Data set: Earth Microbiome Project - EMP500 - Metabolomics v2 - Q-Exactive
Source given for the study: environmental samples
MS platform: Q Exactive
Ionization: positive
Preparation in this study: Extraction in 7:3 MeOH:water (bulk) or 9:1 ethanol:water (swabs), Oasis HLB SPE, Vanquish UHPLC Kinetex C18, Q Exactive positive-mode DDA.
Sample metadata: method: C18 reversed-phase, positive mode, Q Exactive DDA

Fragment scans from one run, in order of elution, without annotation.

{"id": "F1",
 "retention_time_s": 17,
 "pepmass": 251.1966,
 "peak_mz": [82.9981, 84.0730, 94.9297, 96.9279, 100.0758, 101.0083, 104.1070, 119.0190, 121.0164, 127.0234, 129.0034, 131.0004, 133.0344, 137.0298, 139.0241, 141.0037, 143.0188, 145.0165, 145.0344, 147.0140, 149.0107, 157.0348, 161.0107, 161.0296, 163.0276, 163.0453, 175.0449, 179.0230, 189.0242, 191.0215, 195.0544, 205.0556, 208.8834, 223.0665, 233.0510, 241.0772],
 "h": [4.7, 2.4, 6.7, 9.7, 3.1, 27.3, 100.0, 45.3, 4.2, 3.3, 8.6, 15.2, 3.1, 2.8, 11.4, 2.8, 25.2, 13.2, 10.9, 10.3, 23.0, 52.5, 2.7, 19.0, 8.9, 9.6, 16.1, 2.6, 3.6, 18.9, 2.4, 34.0, 3.2, 86.6, 8.7, 20.1]}

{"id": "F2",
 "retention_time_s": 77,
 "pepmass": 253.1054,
 "peak_mz": [71.0492, 81.0702, 93.0698, 95.0489, 95.0854, 99.0439, 105.0697, 107.0855, 109.0646, 119.0854, 120.0805, 123.0802, 133.1008, 135.0799, 136.0754, 137.0957, 147.0798, 147.1164, 151.0754, 159.1163, 161.0956, 161.1319, 166.0858, 175.1116, 177.0908, 177.1273, 189.0906, 189.1271, 193.0853, 199.1475, 205.0856, 207.1005, 217.1584, 235.0940, 235.1694, 253.1043],
 "h": [5.2, 8.5, 5.7, 5.2, 7.9, 5.7, 7.5, 5.0, 6.9, 6.8, 7.7, 7.2, 6.1, 6.0, 11.7, 5.3, 5.7, 5.3, 6.3, 6.8, 6.3, 7.2, 7.0, 7.3, 5.9, 10.3, 5.1, 6.1, 7.3, 5.6, 11.4, 5.1, 10.9, 8.0, 13.9, 100.0]}

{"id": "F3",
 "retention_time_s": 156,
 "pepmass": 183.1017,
 "peak_mz": [67.0546, 69.0339, 69.0703, 71.0495, 81.0701, 83.0492, 85.0648, 91.0543, 93.0700, 95.0492, 95.0856, 97.0649, 99.0441, 105.0700, 107.0856, 109.0649, 109.1013, 119.0856, 121.1012, 123.0443, 123.0804, 123.1168, 125.0597, 127.0754, 137.0600, 137.0961, 141.0909, 147.0805, 147.1169, 155.0870, 155.1066, 165.0547, 165.0911, 165.1279, 168.0936, 183.1035],
 "h": [4.9, 6.1, 5.5, 14.7, 12.1, 4.5, 3.4, 2.9, 10.0, 11.2, 17.7, 9.1, 100.0, 11.3, 4.4, 13.3, 9.6, 14.7, 5.6, 3.2, 37.9, 18.5, 11.2, 11.7, 3.8, 37.5, 5.9, 10.2, 5.9, 3.1, 14.8, 6.1, 27.6, 5.7, 3.1, 50.7]}

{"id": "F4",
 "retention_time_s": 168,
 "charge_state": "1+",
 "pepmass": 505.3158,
 "peak_mz": [81.0700, 93.0698, 95.0855, 97.0649, 105.0696, 107.0856, 119.0857, 121.1010, 123.0804, 131.0855, 133.1013, 135.0804, 145.1012, 147.1169, 149.0963, 157.1015, 159.1170, 161.0958, 167.1070, 171.1165, 173.1326, 175.1118, 183.1167, 189.1273, 197.1325, 199.1117, 201.1275, 215.1428, 217.1220, 219.1381, 233.1536, 433.2755, 451.2865, 469.2954, 487.3051, 505.3156],
 "h": [40.2, 43.8, 68.0, 38.3, 41.0, 87.0, 60.3, 48.7, 40.0, 54.7, 48.2, 52.8, 100.0, 57.5, 76.7, 59.2, 73.6, 52.8, 39.4, 62.6, 85.4, 47.9, 56.3, 50.3, 39.3, 38.4, 70.7, 59.9, 48.0, 47.2, 66.7, 40.2, 60.7, 50.7, 96.2, 82.4]}

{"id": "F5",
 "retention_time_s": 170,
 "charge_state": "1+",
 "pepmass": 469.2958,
 "peak_mz": [93.0700, 95.0492, 95.0855, 97.0650, 99.0803, 105.0698, 107.0858, 109.0650, 113.0596, 119.0857, 121.1011, 131.0855, 133.1013, 135.0805, 143.0858, 145.1013, 147.0803, 147.1170, 149.0965, 157.1011, 159.1168, 161.0964, 171.1165, 173.1325, 175.1117, 183.1170, 184.0733, 185.1323, 189.1272, 197.1324, 201.1269, 215.1426, 219.1378, 233.1540, 433.2751, 451.2897],
 "h": [46.5, 42.6, 62.1, 35.6, 100.0, 50.3, 74.1, 34.4, 65.8, 76.2, 65.2, 79.8, 54.4, 58.5, 38.5, 72.2, 39.3, 55.9, 56.7, 63.9, 74.7, 39.3, 64.5, 70.6, 37.3, 49.8, 73.2, 46.5, 39.4, 50.6, 42.8, 40.1, 42.3, 50.8, 36.7, 62.4]}

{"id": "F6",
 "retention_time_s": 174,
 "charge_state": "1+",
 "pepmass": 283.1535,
 "peak_mz": [71.0494, 81.0700, 85.0648, 93.0699, 95.0491, 95.0855, 97.0648, 99.0440, 105.0698, 107.0856, 109.0648, 111.0805, 119.0856, 121.1012, 123.0804, 125.0961, 133.1011, 135.0804, 137.0961, 139.0753, 145.1011, 149.0961, 151.1117, 159.1168, 161.0961, 163.1118, 165.0909, 179.1068, 181.1223, 197.1173, 225.1119, 247.1324, 247.1694, 265.1423, 265.1792, 283.1514],
 "h": [9.6, 10.4, 8.8, 13.3, 12.0, 12.1, 20.6, 16.3, 8.7, 15.7, 12.2, 25.0, 13.4, 9.9, 15.5, 16.1, 10.2, 9.8, 9.1, 9.1, 11.6, 9.8, 8.1, 10.9, 11.1, 13.0, 9.0, 15.0, 23.9, 8.3, 15.5, 11.7, 11.6, 26.1, 14.3, 100.0]}

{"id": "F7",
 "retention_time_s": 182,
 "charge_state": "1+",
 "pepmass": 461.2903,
 "peak_mz": [81.0700, 93.0701, 95.0493, 95.0856, 99.0440, 105.0701, 107.0856, 119.0856, 121.0649, 121.1012, 123.0804, 131.0856, 133.1013, 135.0802, 143.0857, 145.1013, 147.0807, 149.0967, 157.1013, 159.1171, 161.0954, 163.1116, 171.1168, 173.0962, 173.1327, 175.1122, 183.1171, 189.1274, 191.1071, 195.1168, 197.1320, 201.1256, 207.1375, 407.2577, 425.2687, 461.2933],
 "h": [24.4, 31.2, 18.7, 22.5, 19.2, 38.0, 27.2, 26.3, 19.8, 16.1, 19.1, 31.0, 22.4, 30.2, 20.8, 37.3, 25.5, 42.3, 31.2, 33.3, 24.1, 32.1, 39.9, 17.1, 38.1, 27.5, 32.6, 27.1, 28.8, 15.7, 20.4, 23.0, 24.7, 20.3, 24.7, 100.0]}

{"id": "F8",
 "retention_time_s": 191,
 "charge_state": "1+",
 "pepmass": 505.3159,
 "peak_mz": [81.0699, 86.0965, 93.0699, 95.0855, 99.0804, 105.0699, 107.0855, 113.0596, 119.0855, 121.1010, 131.0855, 133.1014, 135.0807, 143.0857, 145.1011, 147.0804, 147.1170, 157.1013, 159.1169, 161.0958, 171.1170, 173.1327, 175.1117, 183.1168, 185.1322, 189.1273, 201.1275, 203.1430, 213.1269, 217.1228, 219.1380, 433.2745, 451.2880, 469.2981, 487.3103, 505.3141],
 "h": [37.3, 55.0, 39.1, 47.8, 95.3, 60.8, 65.0, 63.5, 72.8, 43.0, 54.2, 50.8, 36.9, 40.2, 72.6, 42.7, 38.5, 63.3, 75.3, 46.7, 68.2, 100.0, 40.9, 50.1, 35.4, 57.3, 70.8, 44.8, 35.1, 57.8, 59.6, 36.1, 42.5, 48.4, 66.2, 81.8]}

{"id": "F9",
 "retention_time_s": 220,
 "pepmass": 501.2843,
 "peak_mz": [81.0700, 93.0700, 95.0855, 99.0803, 105.0699, 107.0856, 113.0598, 119.0856, 121.1011, 123.0804, 131.0856, 133.1012, 135.0804, 143.0855, 145.1012, 147.1170, 157.1013, 159.1171, 161.1325, 171.1169, 173.1324, 175.1119, 183.1157, 185.1322, 187.1482, 189.1274, 197.1323, 199.1119, 199.1482, 201.1271, 215.1069, 217.1226, 233.1167, 453.3029, 483.2720, 501.2809],
 "h": [24.4, 26.0, 28.3, 23.2, 28.3, 37.4, 21.3, 57.6, 27.6, 19.1, 25.5, 30.5, 21.7, 20.7, 40.8, 29.0, 29.3, 36.4, 24.5, 31.7, 34.3, 20.1, 22.0, 27.4, 26.6, 18.6, 19.1, 18.8, 23.4, 19.0, 26.2, 29.1, 26.9, 30.1, 30.2, 100.0]}

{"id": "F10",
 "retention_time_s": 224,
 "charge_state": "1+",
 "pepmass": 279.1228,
 "peak_mz": [69.0703, 81.0700, 86.0967, 93.0698, 95.0491, 95.0856, 97.0648, 99.0442, 105.0699, 107.0856, 109.0649, 109.1012, 111.0806, 119.0855, 121.1011, 123.0805, 125.0962, 131.0857, 133.1013, 135.0805, 135.1168, 137.0962, 145.1010, 149.0961, 159.1171, 163.1117, 177.0908, 191.1068, 205.0862, 215.1442, 221.0972, 233.1540, 243.1383, 261.1485, 261.1863, 279.1230],
 "h": [12.9, 30.7, 11.5, 17.4, 16.7, 34.2, 15.6, 14.0, 17.1, 24.8, 24.3, 25.4, 19.8, 18.4, 21.7, 19.3, 11.8, 11.8, 18.6, 25.3, 13.8, 14.4, 17.6, 22.6, 13.3, 12.0, 13.1, 17.7, 27.4, 12.6, 14.9, 15.5, 12.0, 24.7, 12.3, 100.0]}

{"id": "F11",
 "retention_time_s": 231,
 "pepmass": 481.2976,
 "peak_mz": [70.0655, 81.0701, 93.0701, 95.0492, 95.0856, 105.0699, 107.0856, 113.0597, 119.0855, 121.1010, 123.0804, 131.0855, 133.1013, 135.0805, 145.1012, 147.1168, 149.0959, 157.1011, 159.1170, 161.0962, 161.1327, 169.1011, 171.1168, 173.1326, 175.1481, 183.1170, 185.1324, 187.1121, 187.1480, 197.1327, 229.1223, 231.1379, 417.2829, 435.2959, 463.2899, 481.2979],
 "h": [51.6, 26.6, 32.4, 32.2, 35.2, 33.0, 47.6, 21.2, 50.3, 30.0, 20.4, 28.6, 36.2, 19.6, 52.0, 26.1, 22.3, 38.3, 36.1, 21.1, 26.1, 23.4, 27.5, 43.8, 23.3, 27.0, 31.0, 23.6, 21.6, 21.4, 23.2, 21.4, 19.9, 27.9, 40.2, 100.0]}

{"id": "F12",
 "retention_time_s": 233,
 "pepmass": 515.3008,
 "peak_mz": [81.0700, 93.0699, 95.0491, 95.0856, 99.0804, 105.0699, 107.0855, 109.0647, 119.0856, 121.0648, 121.1013, 123.0807, 131.0856, 133.1012, 135.0805, 143.0857, 145.1012, 147.0807, 147.1171, 149.0963, 157.1013, 159.1170, 161.0962, 171.1168, 173.1321, 175.1118, 183.1169, 185.1324, 187.1113, 187.1483, 189.1274, 197.1323, 199.1483, 201.1275, 213.1279, 515.3049],
 "h": [28.8, 50.7, 30.9, 39.1, 43.2, 48.7, 61.6, 31.8, 70.4, 28.2, 49.0, 24.4, 40.6, 45.1, 46.7, 31.2, 57.9, 33.6, 28.5, 35.1, 51.5, 52.4, 35.0, 41.9, 57.4, 24.4, 33.8, 26.9, 29.3, 28.4, 54.6, 26.4, 23.8, 39.4, 24.3, 100.0]}

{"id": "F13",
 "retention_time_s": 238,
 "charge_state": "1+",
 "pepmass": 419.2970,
 "peak_mz": [81.0700, 93.0699, 95.0856, 99.0804, 105.0699, 107.0856, 109.0648, 109.1012, 119.0856, 121.1011, 123.0804, 125.0960, 131.0854, 133.1011, 135.0803, 135.1167, 143.0854, 145.1012, 147.1169, 149.0963, 157.1012, 159.1167, 161.0960, 169.1009, 171.1167, 173.1324, 183.1167, 185.1323, 187.1480, 197.1323, 199.1477, 211.1482, 279.1742, 347.2368, 401.2842, 419.2935],
 "h": [23.5, 29.4, 31.7, 30.0, 22.1, 35.8, 17.4, 19.8, 35.6, 22.8, 18.1, 17.9, 22.2, 30.8, 15.5, 13.1, 15.9, 32.7, 21.2, 14.7, 28.7, 27.3, 13.3, 17.8, 26.9, 40.4, 23.5, 30.4, 23.9, 15.6, 15.6, 22.2, 13.9, 19.3, 31.5, 100.0]}

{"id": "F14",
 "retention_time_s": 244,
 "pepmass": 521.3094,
 "peak_mz": [81.0701, 93.0699, 95.0855, 97.0649, 99.0805, 105.0700, 107.0855, 109.0647, 113.0597, 119.0856, 121.1013, 123.0803, 125.0963, 131.0857, 133.1013, 135.0808, 145.1013, 147.1171, 149.0965, 157.1017, 159.1170, 161.0963, 163.0754, 171.1170, 173.1327, 175.1123, 185.1328, 187.1492, 189.1270, 201.1267, 203.1436, 219.1381, 475.3356, 485.2827, 503.3031, 521.3171],
 "h": [20.8, 21.8, 33.1, 16.0, 18.1, 20.1, 33.5, 21.7, 15.9, 44.9, 21.6, 18.5, 17.8, 23.5, 20.2, 16.4, 26.7, 21.2, 17.8, 22.2, 36.5, 26.9, 25.4, 22.3, 37.6, 18.1, 20.6, 30.2, 21.5, 23.0, 31.5, 16.6, 36.7, 17.1, 18.7, 100.0]}

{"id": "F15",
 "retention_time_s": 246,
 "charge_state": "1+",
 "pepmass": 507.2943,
 "peak_mz": [81.0702, 93.0700, 95.0491, 95.0855, 97.0649, 99.0441, 105.0697, 107.0856, 109.0648, 109.1014, 111.0806, 119.0854, 121.0648, 121.1013, 123.0806, 125.0960, 131.0852, 133.1011, 135.0804, 137.0961, 145.1010, 147.1172, 149.0959, 159.1170, 161.0966, 165.0905, 171.1171, 173.1326, 175.1118, 185.1336, 189.1271, 191.1430, 217.1223, 251.1247, 461.2879, 471.3152],
 "h": [61.0, 72.1, 55.2, 86.7, 44.8, 66.3, 67.0, 100.0, 69.0, 69.4, 51.1, 65.6, 41.6, 69.8, 62.5, 48.8, 45.2, 45.8, 50.4, 41.7, 67.4, 62.2, 48.4, 66.2, 61.4, 47.7, 60.3, 64.8, 48.4, 43.6, 46.7, 47.7, 81.5, 54.3, 58.6, 61.4]}

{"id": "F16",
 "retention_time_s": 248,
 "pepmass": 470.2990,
 "peak_mz": [81.0701, 93.0700, 95.0492, 95.0856, 99.0804, 105.0701, 107.0854, 109.0649, 109.1013, 119.0856, 120.0889, 121.1013, 131.0856, 133.1011, 135.1170, 145.1011, 147.1170, 157.1012, 159.1171, 160.1200, 161.1326, 171.1170, 172.1200, 173.1327, 174.1364, 175.1485, 185.1325, 186.1363, 187.1485, 188.1514, 203.1432, 204.1466, 232.1415, 434.2760, 452.2845, 470.2964],
 "h": [16.2, 11.7, 8.7, 17.4, 13.3, 10.9, 18.9, 8.4, 10.1, 17.7, 8.2, 15.5, 11.4, 12.8, 8.0, 13.4, 11.2, 9.8, 14.1, 9.2, 9.2, 9.4, 7.6, 13.2, 9.6, 9.3, 7.9, 7.5, 8.6, 8.1, 12.3, 9.7, 8.0, 10.2, 20.9, 100.0]}

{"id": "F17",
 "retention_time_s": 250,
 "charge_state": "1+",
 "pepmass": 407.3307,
 "peak_mz": [81.0700, 93.0699, 95.0855, 105.0698, 107.0855, 109.1011, 111.0805, 119.0855, 121.1011, 123.1167, 125.0960, 131.0855, 133.1011, 135.1167, 145.1010, 147.1169, 149.1324, 151.1117, 157.1014, 159.1169, 161.1326, 163.1479, 171.1167, 173.1324, 175.1482, 185.1325, 187.1480, 191.1430, 199.1479, 201.1639, 213.1637, 214.1715, 215.1795, 241.1948, 267.2104, 407.3334],
 "h": [21.5, 21.9, 43.2, 22.3, 44.5, 33.7, 17.2, 46.2, 43.3, 18.6, 13.3, 15.3, 34.0, 24.2, 31.8, 21.5, 15.2, 11.9, 15.4, 28.9, 14.4, 14.9, 21.7, 55.0, 20.5, 16.2, 30.5, 12.5, 34.2, 13.1, 100.0, 52.0, 49.6, 17.9, 30.1, 64.1]}

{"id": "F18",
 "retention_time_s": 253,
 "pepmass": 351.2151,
 "peak_mz": [67.0546, 81.0701, 93.0699, 95.0855, 99.0441, 99.0804, 101.0598, 105.0698, 107.0856, 109.0649, 109.1012, 111.0805, 119.0853, 121.1011, 123.0803, 125.0962, 133.1012, 135.0806, 135.1166, 137.0962, 145.1013, 147.1167, 149.0961, 151.1117, 153.0909, 159.1166, 163.1116, 165.0909, 167.1068, 183.1019, 189.1277, 195.1012, 209.1174, 315.1951, 333.2058, 351.2143],
 "h": [5.3, 9.4, 8.1, 8.8, 10.3, 4.9, 4.4, 4.3, 9.1, 5.0, 6.1, 5.6, 5.9, 5.2, 6.2, 9.3, 5.5, 4.8, 4.5, 5.2, 4.9, 6.4, 8.1, 4.6, 4.5, 5.7, 4.8, 5.6, 4.2, 6.6, 4.2, 4.2, 4.8, 4.5, 10.5, 100.0]}

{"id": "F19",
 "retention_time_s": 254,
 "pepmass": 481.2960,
 "peak_mz": [81.0701, 93.0698, 95.0491, 95.0854, 99.0802, 105.0699, 107.0856, 109.0649, 119.0855, 121.1009, 131.0855, 133.1010, 135.1167, 145.1011, 147.1169, 149.0962, 157.1010, 159.1168, 161.1325, 171.1166, 173.1325, 175.1481, 183.1166, 185.1326, 187.1479, 189.1269, 197.1328, 199.1116, 201.1270, 203.1430, 213.1272, 229.1221, 417.2794, 435.2899, 463.2870, 481.2980],
 "h": [18.1, 19.6, 28.0, 27.3, 17.3, 32.7, 31.7, 19.8, 41.2, 23.9, 26.7, 29.2, 16.5, 49.2, 24.3, 18.0, 28.9, 28.0, 17.0, 27.3, 47.7, 20.2, 18.3, 23.9, 21.3, 18.5, 16.4, 21.5, 25.1, 23.3, 16.4, 15.7, 19.9, 30.3, 28.3, 100.0]}

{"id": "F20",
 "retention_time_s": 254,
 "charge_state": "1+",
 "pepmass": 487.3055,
 "peak_mz": [81.0700, 93.0699, 95.0856, 99.0805, 105.0698, 107.0855, 109.1012, 113.0597, 119.0855, 121.1012, 123.0803, 131.0856, 133.1011, 135.0804, 145.1012, 147.1167, 149.0959, 157.1013, 159.1167, 161.0963, 161.1325, 163.1121, 171.1167, 173.1325, 175.1119, 185.1324, 187.1120, 187.1483, 189.1274, 201.1276, 203.1431, 217.1227, 219.1382, 451.2846, 469.2934, 487.3011],
 "h": [21.8, 24.9, 34.3, 22.5, 24.0, 35.6, 23.0, 26.1, 42.2, 32.5, 22.1, 22.9, 31.9, 19.7, 43.5, 27.9, 18.3, 23.1, 33.3, 21.5, 24.4, 18.0, 31.1, 42.0, 21.7, 30.1, 18.3, 20.8, 20.6, 24.0, 29.3, 30.2, 19.1, 18.5, 45.7, 100.0]}

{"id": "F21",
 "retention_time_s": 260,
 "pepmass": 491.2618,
 "peak_mz": [69.0338, 69.0702, 81.0701, 83.0493, 85.0649, 93.0700, 95.0854, 99.0441, 105.0698, 107.0854, 109.0650, 109.1013, 111.0807, 119.0855, 121.1012, 123.0803, 125.0961, 133.1009, 135.0804, 135.1169, 137.0959, 145.1012, 147.1172, 149.0962, 151.1116, 157.1012, 159.1165, 161.0961, 163.1117, 165.0911, 171.1167, 173.1324, 191.1053, 233.1150, 335.1826, 491.2556],
 "h": [6.7, 6.8, 12.7, 6.0, 5.9, 7.0, 12.9, 8.7, 7.9, 16.2, 12.7, 7.7, 8.8, 12.8, 10.7, 11.9, 6.8, 8.3, 10.1, 6.3, 8.7, 7.8, 9.8, 9.0, 6.4, 6.0, 7.0, 8.4, 6.3, 7.1, 6.1, 7.9, 8.9, 7.6, 9.6, 100.0]}

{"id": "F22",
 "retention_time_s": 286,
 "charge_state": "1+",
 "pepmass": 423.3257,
 "peak_mz": [69.0702, 81.0700, 83.0857, 93.0699, 95.0855, 105.0699, 107.0855, 109.1012, 119.0855, 121.1012, 123.1168, 131.0856, 133.1011, 135.1167, 145.1010, 147.1168, 149.1325, 157.1012, 159.1168, 161.1327, 163.1481, 171.1166, 173.1324, 175.1482, 177.1637, 183.1163, 185.1325, 187.1482, 189.1638, 199.1482, 201.1638, 205.1587, 211.1481, 213.1637, 405.3169, 423.3288],
 "h": [20.6, 39.6, 17.0, 26.8, 55.1, 25.8, 50.2, 44.8, 42.0, 43.9, 25.2, 22.7, 36.8, 25.6, 31.6, 28.6, 22.5, 15.9, 29.4, 22.0, 20.5, 19.5, 35.4, 20.9, 17.1, 15.5, 25.8, 41.0, 23.8, 17.8, 25.9, 16.2, 15.9, 16.4, 35.5, 100.0]}

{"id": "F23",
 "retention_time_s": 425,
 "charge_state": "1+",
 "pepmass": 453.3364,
 "peak_mz": [81.0701, 93.0700, 95.0856, 105.0700, 107.0856, 109.1013, 119.0856, 121.1012, 123.1168, 133.1013, 135.1169, 145.1012, 147.1169, 149.1324, 159.1169, 161.1326, 163.1483, 173.1326, 175.1482, 177.1640, 187.1481, 189.1638, 199.1480, 201.1636, 203.1796, 207.1745, 213.1637, 215.1796, 219.1744, 221.1541, 231.1745, 235.1690, 313.2158, 389.3207, 407.3315, 435.3262],
 "h": [23.2, 19.2, 37.1, 40.0, 30.4, 24.4, 51.4, 26.8, 16.5, 29.6, 31.4, 20.2, 26.5, 12.8, 18.3, 22.0, 14.1, 17.2, 100.0, 23.3, 22.4, 75.9, 10.6, 23.9, 12.2, 12.1, 34.0, 18.6, 16.7, 11.5, 16.5, 21.5, 14.1, 13.2, 31.7, 57.2]}

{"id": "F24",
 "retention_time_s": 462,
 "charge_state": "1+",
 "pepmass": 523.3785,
 "peak_mz": [62.9820, 81.0699, 93.0697, 95.0854, 105.0700, 109.1012, 121.1008, 133.1008, 135.1167, 145.1022, 157.1007, 177.0547, 185.0954, 202.0978, 203.1046, 213.0909, 214.0930, 215.0964, 245.1173, 246.1206, 247.0988, 247.1232, 253.0840, 253.1073, 254.1107, 255.1127, 331.0790, 505.3703, 523.3751],
 "h": [3.6, 3.2, 3.8, 3.0, 2.8, 2.1, 2.5, 3.1, 3.3, 1.9, 2.5, 4.8, 2.3, 2.1, 2.0, 7.9, 8.3, 4.4, 73.3, 92.7, 2.5, 59.4, 2.7, 26.0, 34.1, 20.9, 2.5, 14.6, 100.0]}

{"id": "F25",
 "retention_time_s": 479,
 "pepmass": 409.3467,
 "peak_mz": [69.0702, 81.0700, 83.0857, 95.0855, 105.0702, 107.0855, 109.1012, 113.0960, 119.0856, 121.1013, 123.1169, 131.0860, 133.1012, 135.1169, 137.1329, 145.1012, 147.1164, 149.1325, 157.1010, 159.1170, 161.1327, 163.1479, 173.1329, 175.1489, 185.1340, 187.1488, 189.1639, 197.1327, 199.1486, 201.1639, 203.1802, 213.1640, 215.1434, 255.2117, 391.3414, 409.3495],
 "h": [23.2, 26.1, 21.5, 34.5, 11.9, 15.5, 24.4, 32.1, 12.7, 21.5, 13.4, 10.5, 16.2, 15.1, 11.1, 14.6, 17.9, 20.2, 13.2, 31.2, 15.2, 15.2, 13.7, 11.1, 10.9, 11.8, 15.6, 10.2, 13.5, 13.7, 10.4, 13.7, 20.8, 11.9, 17.7, 100.0]}

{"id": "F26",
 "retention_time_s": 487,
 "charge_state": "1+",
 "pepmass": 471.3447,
 "peak_mz": [54.9276, 68.0450, 69.0702, 81.0699, 93.0700, 95.0855, 107.0854, 109.1013, 119.0859, 121.1010, 123.1165, 133.1017, 135.1168, 147.1166, 157.1014, 175.1484, 189.1652, 231.2534, 247.1708, 250.1468, 449.0764, 463.4437, 471.3459],
 "h": [3.7, 4.2, 6.5, 10.0, 8.4, 11.8, 9.1, 8.4, 5.1, 8.7, 7.0, 5.8, 6.9, 5.4, 5.0, 5.1, 4.1, 4.8, 4.1, 4.8, 4.5, 5.8, 100.0]}

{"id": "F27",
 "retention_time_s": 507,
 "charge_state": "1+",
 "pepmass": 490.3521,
 "peak_mz": [119.1535, 196.0585, 197.2292, 223.0576, 224.0613, 365.0780, 375.8566, 490.3529],
 "h": [2.8, 2.9, 2.8, 26.3, 11.1, 3.1, 2.8, 100.0]}

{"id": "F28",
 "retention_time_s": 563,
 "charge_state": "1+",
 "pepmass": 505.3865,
 "peak_mz": [53.9184, 78.0266, 169.7966, 238.2885, 261.1472, 275.1628, 298.8748, 349.2350, 387.8395, 442.2862, 505.3860],
 "h": [5.0, 5.8, 5.8, 5.9, 12.8, 49.4, 7.6, 77.8, 7.6, 6.1, 100.0]}

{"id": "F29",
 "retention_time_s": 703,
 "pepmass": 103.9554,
 "peak_mz": [58.0655, 60.0812, 62.9295],
 "h": [4.6, 45.3, 100.0]}

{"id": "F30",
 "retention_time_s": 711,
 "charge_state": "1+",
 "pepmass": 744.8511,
 "peak_mz": [64.9778, 90.9766, 158.9639, 200.9521, 226.9511, 336.9272, 404.9142, 472.9019, 509.2394],
 "h": [42.3, 5.5, 5.3, 100.0, 5.5, 26.1, 5.4, 2.1, 2.0]}

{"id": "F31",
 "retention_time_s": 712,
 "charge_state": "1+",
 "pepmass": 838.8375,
 "peak_mz": [52.0829, 74.9075, 90.9766, 145.0753, 158.9641, 173.9957, 180.2215, 184.2242, 226.9514, 362.9264, 430.9125, 752.9509, 775.9423],
 "h": [3.0, 3.5, 26.5, 3.7, 43.6, 4.3, 3.9, 4.4, 100.0, 13.0, 16.3, 4.1, 3.9]}

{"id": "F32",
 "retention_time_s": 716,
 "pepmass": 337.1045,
 "peak_mz": [64.9778, 90.9770, 200.9520, 337.1050],
 "h": [100.0, 4.3, 16.9, 35.6]}

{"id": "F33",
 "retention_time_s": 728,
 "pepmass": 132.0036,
 "peak_mz": [62.9295, 72.9374, 73.0287, 88.0043, 89.0021, 90.9033, 90.9477, 97.0093, 98.0071, 99.0033, 108.9583, 113.9637, 115.9638, 121.9662, 122.0192],
 "h": [13.0, 100.0, 3.0, 21.2, 8.2, 10.7, 69.3, 10.9, 4.0, 19.0, 18.1, 63.1, 3.7, 11.2, 33.9]}
